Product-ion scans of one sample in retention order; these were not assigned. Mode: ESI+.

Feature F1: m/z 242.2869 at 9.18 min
[85.099 ... 11 / 109.064 ... 3 / 202.005 ... 6 / 242.285 ... 100]

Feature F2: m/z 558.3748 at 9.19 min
[87.042 ... 9 / 124.087 ... 100 / 125.093 ... 12 / 139.114 ... 12 / 203.127 ... 13 / 227.199 ... 20 / 255.232 ... 15 / 262.253 ... 11 / 295.174 ... 9 / 337.235 ... 10 / 515.369 ... 9 / 539.549 ... 10 / 556.369 ... 15 / 558.379 ... 65]

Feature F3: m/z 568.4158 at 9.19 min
[117.088 ... 10 / 146.115 ... 5 / 175.132 ... 8 / 281.297 ... 17 / 282.279 ... 100 / 283.281 ... 33 / 299.308 ... 19 / 309.327 ... 28 / 310.313 ... 80 / 311.312 ... 23 / 327.336 ... 20 / 328.338 ... 7 / 565.568 ... 81 / 566.570 ... 41]

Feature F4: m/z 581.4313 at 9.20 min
[87.042 ... 8 / 99.084 ... 9 / 117.091 ... 23 / 133.083 ... 8 / 157.119 ... 8 / 262.184 ... 8 / 263.208 ... 9 / 283.265 ... 17 / 284.266 ... 11 / 284.872 ... 9 / 313.222 ... 8 / 579.241 ... 10 / 579.513 ... 9 / 581.438 ... 100]

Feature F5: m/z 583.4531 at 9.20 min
[102.102 ... 5 / 117.090 ... 21 / 118.096 ... 5 / 186.128 ... 7 / 248.155 ... 5 / 278.169 ... 5 / 281.245 ... 14 / 283.267 ... 11 / 284.266 ... 7 / 467.813 ... 6 / 580.387 ... 16 / 580.893 ... 7 / 581.440 ... 100 / 583.454 ... 67]

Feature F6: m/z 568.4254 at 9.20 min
[175.132 ... 17 / 227.195 ... 8 / 281.296 ... 14 / 282.279 ... 100 / 283.284 ... 21 / 284.280 ... 5 / 299.306 ... 22 / 300.309 ... 6 / 309.326 ... 12 / 310.310 ... 85 / 311.312 ... 24 / 327.334 ... 19 / 565.567 ... 56 / 566.575 ... 33]

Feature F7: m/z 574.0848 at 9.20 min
[117.091 ... 80 / 146.111 ... 10 / 175.130 ... 21 / 176.138 ... 24 / 186.127 ... 15 / 217.154 ... 12 / 227.199 ... 100 / 233.177 ... 12 / 234.183 ... 12 / 255.154 ... 11 / 273.193 ... 20 / 367.366 ... 11 / 571.424 ... 15 / 572.423 ... 20]

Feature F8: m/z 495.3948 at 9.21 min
[95.085 ... 2 / 98.983 ... 100 / 116.993 ... 4 / 187.036 ... 6 / 209.118 ... 2 / 227.204 ... 6 / 267.172 ... 17 / 268.172 ... 3 / 311.290 ... 2 / 435.359 ... 27 / 436.365 ... 3 / 453.332 ... 3 / 454.338 ... 3 / 457.338 ... 4]

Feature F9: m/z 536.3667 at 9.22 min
[100.074 ... 18 / 150.132 ... 12 / 198.912 ... 26 / 227.193 ... 10 / 256.254 ... 10 / 281.304 ... 24 / 282.280 ... 100 / 284.262 ... 13 / 299.069 ... 11 / 299.311 ... 18 / 479.329 ... 11 / 533.371 ... 12 / 534.555 ... 13 / 536.366 ... 60]

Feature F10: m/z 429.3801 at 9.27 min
[95.081 ... 15 / 123.118 ... 13 / 151.077 ... 12 / 165.090 ... 100 / 167.071 ... 37 / 177.095 ... 20 / 189.160 ... 14 / 192.111 ... 14 / 205.124 ... 12 / 263.157 ... 12 / 427.302 ... 47 / 427.388 ... 12 / 427.821 ... 19 / 429.376 ... 77]

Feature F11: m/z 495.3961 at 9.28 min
[87.043 ... 4 / 98.984 ... 100 / 116.994 ... 14 / 133.087 ... 2 / 255.229 ... 2 / 267.167 ... 12 / 283.261 ... 3 / 377.104 ... 2 / 435.361 ... 28 / 436.375 ... 6 / 454.351 ... 2 / 457.344 ... 11 / 492.511 ... 2 / 492.837 ... 2]

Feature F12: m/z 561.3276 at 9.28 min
[124.086 ... 77 / 125.088 ... 17 / 227.207 ... 62 / 253.283 ... 9 / 255.227 ... 11 / 282.282 ... 63 / 310.311 ... 76 / 311.318 ... 9 / 327.348 ... 22 / 503.334 ... 15 / 515.325 ... 11 / 516.326 ... 11 / 559.380 ... 100 / 561.332 ... 59]

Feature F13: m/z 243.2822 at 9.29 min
[85.103 ... 100 / 145.100 ... 78 / 184.162 ... 85]

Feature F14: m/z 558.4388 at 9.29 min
[87.043 ... 21 / 89.059 ... 14 / 112.117 ... 12 / 124.085 ... 100 / 171.142 ... 14 / 227.203 ... 15 / 283.274 ... 14 / 520.511 ... 13 / 538.392 ... 13 / 538.522 ... 16 / 539.520 ... 23 / 554.365 ... 13 / 556.355 ... 25 / 556.536 ... 31]

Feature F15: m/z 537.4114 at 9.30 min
[87.042 ... 15 / 101.072 ... 9 / 198.912 ... 19 / 202.258 ... 8 / 255.244 ... 9 / 272.065 ... 5 / 280.860 ... 5 / 282.280 ... 57 / 283.283 ... 9 / 299.305 ... 7 / 479.322 ... 8 / 480.304 ... 5 / 534.574 ... 6 / 537.418 ... 100]

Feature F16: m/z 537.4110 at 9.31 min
[98.983 ... 7 / 99.115 ... 7 / 100.075 ... 8 / 102.126 ... 7 / 170.046 ... 10 / 198.904 ... 15 / 220.836 ... 11 / 281.297 ... 21 / 282.277 ... 44 / 283.273 ... 16 / 299.313 ... 12 / 502.278 ... 9 / 535.384 ... 8 / 537.411 ... 100]

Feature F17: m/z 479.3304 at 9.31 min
[98.984 ... 100 / 99.009 ... 3 / 116.991 ... 4 / 267.170 ... 13 / 311.133 ... 4 / 435.365 ... 10]

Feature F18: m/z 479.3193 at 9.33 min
[98.984 ... 100 / 116.995 ... 13 / 124.939 ... 4 / 159.118 ... 3 / 179.100 ... 3 / 201.158 ... 2 / 219.124 ... 2 / 226.220 ... 3 / 241.126 ... 2 / 267.171 ... 15 / 268.179 ... 8 / 435.363 ... 10 / 436.363 ... 9 / 479.324 ... 13]

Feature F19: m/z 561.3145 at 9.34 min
[124.086 ... 68 / 125.070 ... 19 / 127.059 ... 11 / 128.106 ... 13 / 220.892 ... 15 / 282.278 ... 27 / 283.268 ... 23 / 310.305 ... 70 / 509.507 ... 12 / 515.317 ... 14 / 558.376 ... 11 / 559.386 ... 93 / 559.517 ... 15 / 561.319 ... 100]

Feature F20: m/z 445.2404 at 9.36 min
[99.110 ... 6 / 121.062 ... 8 / 147.118 ... 8 / 149.039 ... 7 / 175.135 ... 6 / 198.154 ... 8 / 225.039 ... 5 / 375.170 ... 7 / 399.122 ... 5 / 399.233 ... 7 / 429.239 ... 5 / 443.303 ... 25 / 443.336 ... 45 / 445.240 ... 100]

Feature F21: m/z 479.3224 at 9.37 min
[87.049 ... 4 / 98.983 ... 100 / 100.984 ... 3 / 116.995 ... 10 / 118.082 ... 3 / 267.173 ... 13 / 268.172 ... 4 / 295.091 ... 3 / 311.136 ... 3 / 435.358 ... 14 / 436.362 ... 3 / 479.319 ... 16]

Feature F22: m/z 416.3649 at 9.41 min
[119.082 ... 4 / 131.095 ... 5 / 141.061 ... 5 / 149.100 ... 6 / 150.068 ... 11 / 151.075 ... 61 / 162.066 ... 6 / 165.071 ... 4 / 175.111 ... 4 / 177.091 ... 12 / 191.105 ... 10 / 205.125 ... 6 / 254.056 ... 4 / 416.365 ... 100]

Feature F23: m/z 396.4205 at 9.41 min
[97.098 ... 7 / 117.090 ... 6 / 144.140 ... 14 / 156.088 ... 7 / 157.128 ... 6 / 200.197 ... 5 / 227.207 ... 5 / 256.275 ... 4 / 284.296 ... 15 / 379.313 ... 11 / 380.316 ... 5 / 394.273 ... 6 / 394.353 ... 7 / 396.422 ... 100]

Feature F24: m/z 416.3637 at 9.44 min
[95.084 ... 8 / 147.064 ... 5 / 150.063 ... 15 / 151.075 ... 100 / 152.080 ... 15 / 159.078 ... 5 / 161.090 ... 5 / 176.083 ... 5 / 191.105 ... 42 / 192.110 ... 6 / 205.124 ... 15 / 206.121 ... 8 / 408.653 ... 5 / 416.366 ... 100]

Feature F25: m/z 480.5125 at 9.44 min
[80.975 ... 22 / 87.045 ... 21 / 98.983 ... 100 / 99.992 ... 24 / 144.135 ... 26 / 228.234 ... 32 / 256.265 ... 23 / 257.228 ... 21 / 311.133 ... 57 / 342.907 ... 31 / 431.480 ... 27 / 436.502 ... 30 / 437.370 ... 25 / 478.546 ... 37]

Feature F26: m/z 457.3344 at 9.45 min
[133.083 ... 53 / 366.418 ... 38 / 411.279 ... 60 / 416.256 ... 45 / 455.359 ... 100]

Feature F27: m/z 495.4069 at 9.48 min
[85.102 ... 5 / 98.960 ... 3 / 98.983 ... 100 / 116.994 ... 6 / 203.125 ... 4 / 267.170 ... 14 / 268.178 ... 5 / 435.363 ... 25 / 436.366 ... 12 / 438.227 ... 4 / 457.340 ... 10 / 460.745 ... 2 / 492.489 ... 3 / 493.216 ... 3]

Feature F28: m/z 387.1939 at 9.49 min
[97.061 ... 21 / 149.137 ... 20 / 183.024 ... 37 / 221.130 ... 22 / 271.238 ... 17 / 339.277 ... 27 / 368.390 ... 22 / 371.215 ... 19 / 385.120 ... 19 / 385.143 ... 23 / 385.206 ... 43 / 385.257 ... 100 / 385.296 ... 23 / 385.355 ... 86]

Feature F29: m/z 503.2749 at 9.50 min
[121.075 ... 59 / 212.058 ... 100 / 288.912 ... 59 / 311.305 ... 93 / 340.229 ... 74 / 384.383 ... 78 / 399.244 ... 85 / 464.409 ... 59 / 487.250 ... 74 / 500.329 ... 67 / 501.350 ... 67]

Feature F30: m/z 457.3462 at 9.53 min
[81.035 ... 7 / 89.053 ... 6 / 115.073 ... 7 / 138.126 ... 6 / 139.074 ... 4 / 288.946 ... 6 / 309.285 ... 8 / 352.381 ... 5 / 411.275 ... 5 / 413.193 ... 5 / 455.333 ... 10 / 455.529 ... 7 / 457.342 ... 100]

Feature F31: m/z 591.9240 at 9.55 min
[87.044 ... 59 / 233.179 ... 51 / 255.231 ... 96 / 310.321 ... 95 / 311.293 ... 64 / 311.316 ... 47 / 367.379 ... 48 / 408.080 ... 51 / 475.303 ... 51 / 588.408 ... 70 / 588.889 ... 70 / 589.354 ... 82 / 589.385 ... 86 / 591.917 ... 100]

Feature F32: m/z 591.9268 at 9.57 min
[119.097 ... 31 / 227.202 ... 100 / 255.234 ... 48 / 256.234 ... 36 / 283.269 ... 55 / 284.265 ... 29 / 311.298 ... 23 / 345.157 ... 28 / 502.343 ... 28 / 587.893 ... 29 / 588.419 ... 23 / 588.549 ... 28 / 589.347 ... 55 / 591.920 ... 26]

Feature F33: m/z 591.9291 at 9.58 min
[114.099 ... 58 / 115.072 ... 42 / 117.090 ... 49 / 155.125 ... 42 / 175.121 ... 47 / 211.213 ... 38 / 227.191 ... 68 / 239.236 ... 44 / 255.233 ... 62 / 283.259 ... 69 / 284.262 ... 51 / 310.305 ... 100 / 311.314 ... 35 / 535.546 ... 56]

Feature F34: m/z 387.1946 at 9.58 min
[112.071 ... 5 / 137.095 ... 7 / 149.134 ... 7 / 171.081 ... 11 / 178.113 ... 10 / 237.165 ... 7 / 295.182 ... 6 / 340.336 ... 7 / 341.192 ... 28 / 342.203 ... 15 / 371.229 ... 22 / 385.253 ... 51 / 387.199 ... 100]

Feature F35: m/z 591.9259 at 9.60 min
[111.035 ... 22 / 117.094 ... 29 / 123.085 ... 20 / 149.097 ... 41 / 171.144 ... 25 / 216.146 ... 33 / 283.263 ... 31 / 310.307 ... 100 / 311.293 ... 42 / 531.393 ... 21 / 588.420 ... 20 / 589.361 ... 31 / 590.362 ... 42 / 591.925 ... 46]

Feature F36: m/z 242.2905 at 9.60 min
[83.090 ... 100 / 226.065 ... 59]

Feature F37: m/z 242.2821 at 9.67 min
[85.100 ... 5 / 122.043 ... 10 / 236.891 ... 6 / 242.283 ... 100]

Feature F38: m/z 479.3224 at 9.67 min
[98.983 ... 100 / 100.989 ... 3 / 116.998 ... 6 / 217.046 ... 6 / 243.212 ... 4 / 267.174 ... 17 / 283.263 ... 3 / 284.296 ... 3 / 311.142 ... 3 / 312.142 ... 3 / 435.355 ... 11 / 436.363 ... 9 / 476.318 ... 6 / 479.321 ... 50]

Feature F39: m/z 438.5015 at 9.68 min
[98.984 ... 100 / 100.987 ... 4 / 116.993 ... 11 / 239.148 ... 2 / 438.504 ... 38]

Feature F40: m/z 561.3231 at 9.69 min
[98.985 ... 7 / 118.087 ... 6 / 124.085 ... 9 / 125.088 ... 7 / 131.102 ... 6 / 226.261 ... 6 / 254.276 ... 6 / 273.193 ... 7 / 282.289 ... 9 / 310.316 ... 18 / 515.333 ... 6 / 543.343 ... 6 / 559.381 ... 100 / 559.518 ... 10]

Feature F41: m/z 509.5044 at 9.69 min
[133.080 ... 8 / 226.217 ... 13 / 253.258 ... 8 / 254.248 ... 68 / 281.300 ... 20 / 282.282 ... 45 / 283.175 ... 13 / 283.288 ... 13 / 299.304 ... 12 / 310.311 ... 17 / 465.372 ... 9 / 506.527 ... 9 / 507.334 ... 8 / 509.507 ... 100]

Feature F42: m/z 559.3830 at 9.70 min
[87.042 ... 14 / 122.092 ... 6 / 124.085 ... 24 / 125.079 ... 5 / 157.046 ... 5 / 204.129 ... 6 / 307.928 ... 6 / 413.674 ... 7 / 469.312 ... 9 / 515.319 ... 17 / 556.372 ... 13 / 556.432 ... 8 / 557.397 ... 7 / 559.385 ... 100]

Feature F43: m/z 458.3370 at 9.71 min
[127.060 ... 43 / 149.128 ... 40 / 155.025 ... 48 / 171.016 ... 47 / 189.004 ... 43 / 411.262 ... 31 / 412.276 ... 83 / 438.373 ... 40 / 455.330 ... 40 / 456.364 ... 28 / 456.399 ... 100]

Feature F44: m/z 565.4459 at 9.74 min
[86.095 ... 25 / 115.080 ... 26 / 157.118 ... 26 / 164.103 ... 23 / 281.292 ... 28 / 282.280 ... 83 / 284.291 ... 25 / 299.177 ... 24 / 310.306 ... 58 / 311.304 ... 28 / 562.300 ... 24 / 563.336 ... 59 / 563.392 ... 68 / 565.444 ... 100]

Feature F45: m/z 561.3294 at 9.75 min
[97.100 ... 8 / 124.088 ... 14 / 171.131 ... 8 / 227.204 ... 11 / 255.231 ... 21 / 282.219 ... 7 / 282.270 ... 11 / 283.263 ... 7 / 515.319 ... 26 / 516.323 ... 13 / 558.366 ... 14 / 559.380 ... 100 / 559.523 ... 18 / 561.325 ... 70]

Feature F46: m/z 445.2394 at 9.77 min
[83.087 ... 8 / 95.081 ... 10 / 115.054 ... 10 / 227.070 ... 6 / 341.194 ... 6 / 399.225 ... 8 / 403.188 ... 5 / 404.244 ... 6 / 429.019 ... 12 / 441.728 ... 6 / 442.408 ... 5 / 443.300 ... 22 / 443.342 ... 41 / 445.244 ... 100]

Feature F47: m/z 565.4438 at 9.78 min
[83.085 ... 9 / 210.118 ... 11 / 256.243 ... 10 / 282.280 ... 13 / 309.325 ... 25 / 310.310 ... 43 / 311.296 ... 34 / 548.580 ... 10 / 562.330 ... 25 / 562.409 ... 11 / 563.330 ... 16 / 563.370 ... 11 / 563.847 ... 10 / 565.447 ... 100]

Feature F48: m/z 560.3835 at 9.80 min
[98.982 ... 15 / 124.084 ... 31 / 125.067 ... 15 / 171.143 ... 14 / 199.053 ... 15 / 206.107 ... 17 / 223.108 ... 16 / 255.234 ... 16 / 413.332 ... 16 / 436.354 ... 13 / 471.018 ... 14 / 515.306 ... 18 / 558.341 ... 14 / 560.389 ... 100]

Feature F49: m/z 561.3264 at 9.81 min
[95.084 ... 5 / 124.085 ... 11 / 185.137 ... 5 / 227.199 ... 9 / 282.281 ... 5 / 299.304 ... 7 / 310.315 ... 5 / 312.288 ... 5 / 411.275 ... 5 / 415.232 ... 6 / 559.134 ... 8 / 559.379 ... 43 / 559.523 ... 7 / 561.321 ... 100]

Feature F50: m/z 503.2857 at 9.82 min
[161.988 ... 6 / 173.160 ... 9 / 266.200 ... 6 / 321.235 ... 11 / 411.265 ... 8 / 457.012 ... 5 / 457.403 ... 10 / 458.270 ... 5 / 500.182 ... 6 / 501.255 ... 5 / 501.292 ... 8 / 501.331 ... 6 / 501.368 ... 7 / 503.284 ... 100]

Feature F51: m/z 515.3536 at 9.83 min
[98.982 ... 12 / 136.983 ... 7 / 137.054 ... 8 / 172.124 ... 8 / 176.964 ... 7 / 177.116 ... 8 / 252.237 ... 9 / 253.057 ... 7 / 256.262 ... 7 / 436.043 ... 5 / 513.243 ... 5 / 513.351 ... 22 / 513.396 ... 8 / 515.356 ... 100]

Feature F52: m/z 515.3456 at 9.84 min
[98.982 ... 5 / 159.009 ... 6 / 190.901 ... 6 / 283.265 ... 6 / 412.276 ... 6 / 435.362 ... 4 / 467.356 ... 5 / 470.313 ... 9 / 473.246 ... 5 / 479.310 ... 4 / 495.397 ... 7 / 499.373 ... 7 / 513.380 ... 13 / 515.351 ... 100]

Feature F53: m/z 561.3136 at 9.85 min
[123.117 ... 19 / 124.088 ... 28 / 177.113 ... 12 / 227.089 ... 13 / 279.233 ... 27 / 285.121 ... 17 / 310.300 ... 14 / 479.324 ... 15 / 491.343 ... 12 / 497.725 ... 12 / 526.468 ... 14 / 546.504 ... 14 / 559.382 ... 100 / 559.513 ... 25]

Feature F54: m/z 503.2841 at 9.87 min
[111.079 ... 6 / 175.135 ... 5 / 221.195 ... 9 / 311.308 ... 5 / 354.216 ... 7 / 399.236 ... 6 / 437.933 ... 5 / 457.243 ... 7 / 457.276 ... 5 / 459.279 ... 6 / 485.332 ... 6 / 501.302 ... 12 / 501.346 ... 13 / 503.278 ... 100]

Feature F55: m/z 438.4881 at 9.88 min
[87.040 ... 3 / 98.933 ... 2 / 98.984 ... 100 / 99.059 ... 3 / 113.139 ... 4 / 116.998 ... 8 / 239.147 ... 2 / 249.124 ... 5 / 269.178 ... 3 / 283.064 ... 3 / 391.975 ... 2 / 396.989 ... 3 / 436.307 ... 3 / 436.373 ... 3]

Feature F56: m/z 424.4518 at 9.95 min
[89.058 ... 8 / 121.099 ... 3 / 150.127 ... 3 / 207.013 ... 5 / 213.166 ... 2 / 215.823 ... 4 / 223.129 ... 3 / 360.793 ... 2 / 379.306 ... 3 / 381.216 ... 3 / 405.314 ... 3 / 406.330 ... 3 / 415.969 ... 4 / 424.454 ... 100]

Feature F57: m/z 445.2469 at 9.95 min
[118.085 ... 9 / 253.039 ... 7 / 286.987 ... 6 / 289.263 ... 12 / 324.945 ... 6 / 341.200 ... 6 / 380.986 ... 5 / 399.250 ... 11 / 431.375 ... 10 / 443.263 ... 9 / 443.302 ... 28 / 443.353 ... 10 / 445.246 ... 100]

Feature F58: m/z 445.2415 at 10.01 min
[199.045 ... 6 / 274.928 ... 5 / 321.176 ... 5 / 404.991 ... 9 / 426.290 ... 7 / 443.103 ... 6 / 443.331 ... 28 / 445.244 ... 100]

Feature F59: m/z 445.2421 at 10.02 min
[107.969 ... 8 / 133.104 ... 10 / 163.003 ... 11 / 264.844 ... 6 / 327.210 ... 6 / 341.195 ... 5 / 367.167 ... 5 / 399.228 ... 7 / 443.303 ... 21 / 445.239 ... 100]

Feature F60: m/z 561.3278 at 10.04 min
[96.131 ... 6 / 128.072 ... 6 / 171.138 ... 5 / 309.325 ... 5 / 310.325 ... 5 / 458.285 ... 6 / 515.301 ... 8 / 515.330 ... 5 / 516.310 ... 10 / 546.518 ... 6 / 559.319 ... 6 / 559.380 ... 87 / 559.509 ... 11 / 561.323 ... 100]

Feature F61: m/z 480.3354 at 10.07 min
[90.062 ... 29 / 116.995 ... 31 / 227.202 ... 26 / 270.319 ... 36 / 272.966 ... 34 / 311.141 ... 36 / 419.191 ... 30 / 436.357 ... 26 / 462.475 ... 27 / 480.329 ... 100]

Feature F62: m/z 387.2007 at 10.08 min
[89.060 ... 10 / 149.058 ... 8 / 214.183 ... 9 / 264.951 ... 5 / 327.215 ... 5 / 341.205 ... 16 / 342.206 ... 6 / 368.380 ... 6 / 371.227 ... 6 / 387.200 ... 100]

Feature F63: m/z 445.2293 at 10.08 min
[237.053 ... 15 / 274.036 ... 8 / 333.363 ... 10 / 337.023 ... 14 / 341.192 ... 9 / 353.220 ... 10 / 399.233 ... 38 / 400.235 ... 16 / 417.371 ... 15 / 426.459 ... 16 / 442.404 ... 14 / 443.261 ... 25 / 443.299 ... 41 / 443.339 ... 100]

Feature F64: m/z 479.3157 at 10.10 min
[90.975 ... 15 / 98.982 ... 100 / 109.043 ... 32 / 116.996 ... 27 / 124.937 ... 20 / 254.892 ... 20 / 267.167 ... 13 / 311.140 ... 34 / 329.123 ... 12 / 435.364 ... 13 / 436.380 ... 31 / 436.979 ... 29 / 477.308 ... 13 / 477.525 ... 22]

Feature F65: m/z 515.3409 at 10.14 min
[182.026 ... 97 / 283.176 ... 95 / 283.262 ... 57 / 287.198 ... 62 / 332.334 ... 78 / 456.032 ... 57 / 475.017 ... 70 / 512.510 ... 49 / 513.389 ... 100 / 513.523 ... 49]

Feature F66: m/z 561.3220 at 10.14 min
[183.011 ... 8 / 207.103 ... 8 / 252.242 ... 6 / 254.105 ... 7 / 314.279 ... 6 / 321.097 ... 6 / 502.440 ... 10 / 506.081 ... 7 / 515.316 ... 30 / 516.325 ... 7 / 559.386 ... 100 / 559.515 ... 9 / 559.664 ... 7 / 561.327 ... 96]

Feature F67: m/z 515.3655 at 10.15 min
[218.926 ... 73 / 273.161 ... 91 / 287.986 ... 70 / 309.272 ... 67 / 349.174 ... 76 / 420.812 ... 73 / 427.284 ... 70 / 427.793 ... 73 / 469.313 ... 79 / 512.369 ... 100 / 512.479 ... 88 / 513.086 ... 64 / 513.226 ... 79 / 513.361 ... 73]

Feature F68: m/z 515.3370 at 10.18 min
[89.059 ... 59 / 182.994 ... 61 / 246.948 ... 67 / 384.339 ... 51 / 400.234 ... 45 / 449.339 ... 59 / 457.210 ... 59 / 469.312 ... 82 / 470.316 ... 69 / 479.336 ... 73 / 485.346 ... 53 / 512.379 ... 61 / 512.513 ... 100 / 512.850 ... 43]

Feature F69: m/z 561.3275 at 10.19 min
[267.046 ... 6 / 282.281 ... 4 / 335.107 ... 6 / 411.266 ... 7 / 415.216 ... 5 / 457.266 ... 4 / 496.981 ... 4 / 503.313 ... 6 / 516.309 ... 6 / 557.367 ... 5 / 559.391 ... 57 / 559.509 ... 11 / 559.814 ... 5 / 561.328 ... 100]

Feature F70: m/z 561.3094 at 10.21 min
[127.039 ... 11 / 183.064 ... 10 / 183.161 ... 9 / 401.219 ... 9 / 405.320 ... 13 / 515.317 ... 11 / 523.015 ... 8 / 533.328 ... 10 / 552.893 ... 14 / 558.382 ... 10 / 559.233 ... 8 / 559.385 ... 100 / 559.506 ... 16 / 559.716 ... 9]

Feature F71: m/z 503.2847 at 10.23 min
[117.096 ... 11 / 191.057 ... 5 / 240.288 ... 6 / 324.209 ... 5 / 329.194 ... 7 / 379.181 ... 4 / 399.223 ... 5 / 437.227 ... 6 / 457.279 ... 10 / 458.260 ... 6 / 482.988 ... 6 / 501.271 ... 6 / 501.337 ... 4 / 503.281 ... 100]

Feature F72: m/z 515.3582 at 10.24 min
[135.968 ... 6 / 146.982 ... 7 / 253.039 ... 4 / 353.086 ... 6 / 376.155 ... 7 / 399.249 ... 11 / 427.263 ... 5 / 473.266 ... 5 / 481.047 ... 4 / 493.854 ... 5 / 513.472 ... 4 / 515.354 ... 100]

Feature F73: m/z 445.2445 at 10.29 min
[133.977 ... 4 / 169.997 ... 4 / 177.124 ... 4 / 315.196 ... 5 / 318.976 ... 6 / 399.238 ... 6 / 443.256 ... 5 / 443.298 ... 16 / 443.335 ... 9 / 445.244 ... 100]

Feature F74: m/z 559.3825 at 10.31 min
[87.044 ... 13 / 171.145 ... 7 / 173.137 ... 7 / 204.999 ... 6 / 294.171 ... 6 / 357.197 ... 8 / 459.295 ... 6 / 511.970 ... 7 / 513.365 ... 8 / 515.319 ... 14 / 556.376 ... 11 / 557.382 ... 18 / 557.470 ... 7 / 559.380 ... 100]

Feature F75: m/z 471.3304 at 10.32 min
[290.128 ... 5 / 469.068 ... 8 / 469.192 ... 7 / 469.314 ... 12 / 471.332 ... 100]

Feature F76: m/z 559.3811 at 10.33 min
[81.069 ... 9 / 85.063 ... 10 / 87.038 ... 9 / 212.101 ... 13 / 223.037 ... 8 / 283.258 ... 9 / 356.246 ... 10 / 513.362 ... 8 / 515.948 ... 9 / 536.365 ... 10 / 556.301 ... 9 / 556.349 ... 16 / 557.499 ... 12 / 559.381 ... 100]

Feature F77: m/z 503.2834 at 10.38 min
[132.996 ... 10 / 287.685 ... 8 / 290.050 ... 7 / 353.225 ... 10 / 399.228 ... 4 / 403.084 ... 5 / 457.278 ... 8 / 458.278 ... 4 / 465.257 ... 8 / 501.341 ... 18 / 501.370 ... 16 / 503.283 ... 100]

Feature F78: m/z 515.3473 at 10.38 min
[208.882 ... 9 / 309.273 ... 8 / 318.788 ... 9 / 351.039 ... 15 / 411.275 ... 5 / 451.032 ... 8 / 474.280 ... 7 / 489.807 ... 7 / 515.348 ... 100]

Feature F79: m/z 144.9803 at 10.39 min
[121.965 ... 100 / 122.968 ... 4 / 131.961 ... 17 / 144.982 ... 29]

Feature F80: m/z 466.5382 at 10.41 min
[86.106 ... 9 / 133.091 ... 10 / 146.072 ... 5 / 147.121 ... 6 / 185.887 ... 5 / 229.221 ... 12 / 251.121 ... 6 / 255.221 ... 7 / 301.063 ... 6 / 318.984 ... 6 / 361.420 ... 16 / 464.421 ... 5 / 464.531 ... 9 / 466.534 ... 100]

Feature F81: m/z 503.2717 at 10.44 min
[245.172 ... 53 / 304.094 ... 43 / 342.935 ... 36 / 437.966 ... 34 / 441.315 ... 53 / 445.244 ... 48 / 457.278 ... 60 / 458.293 ... 57 / 487.483 ... 43 / 500.990 ... 29 / 501.338 ... 100 / 501.529 ... 34]

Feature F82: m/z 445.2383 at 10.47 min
[221.981 ... 7 / 255.016 ... 10 / 311.269 ... 5 / 322.694 ... 5 / 381.695 ... 9 / 399.233 ... 20 / 401.258 ... 6 / 406.176 ... 6 / 421.077 ... 9 / 442.472 ... 8 / 443.295 ... 24 / 443.330 ... 10 / 443.360 ... 7 / 445.237 ... 100]

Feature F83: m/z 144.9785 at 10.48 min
[121.965 ... 100 / 122.965 ... 3 / 123.865 ... 2 / 123.964 ... 3 / 131.961 ... 14]

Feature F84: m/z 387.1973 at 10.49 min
[91.974 ... 14 / 218.920 ... 6 / 338.335 ... 9 / 341.193 ... 11 / 342.194 ... 10 / 352.203 ... 6 / 385.256 ... 53 / 387.199 ... 100]

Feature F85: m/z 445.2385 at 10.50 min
[343.209 ... 5 / 353.178 ... 8 / 387.225 ... 8 / 399.235 ... 11 / 400.247 ... 6 / 426.308 ... 7 / 437.745 ... 7 / 443.272 ... 18 / 443.301 ... 29 / 445.243 ... 100]

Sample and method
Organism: Homo sapiens
MS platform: maXis
Preparation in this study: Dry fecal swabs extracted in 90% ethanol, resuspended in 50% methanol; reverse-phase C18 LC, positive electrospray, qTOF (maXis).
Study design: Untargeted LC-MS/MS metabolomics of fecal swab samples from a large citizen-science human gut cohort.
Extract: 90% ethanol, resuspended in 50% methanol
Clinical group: unhealthy (not otherwise specified)
Material: feces
Project: AmericanGut3K dataset
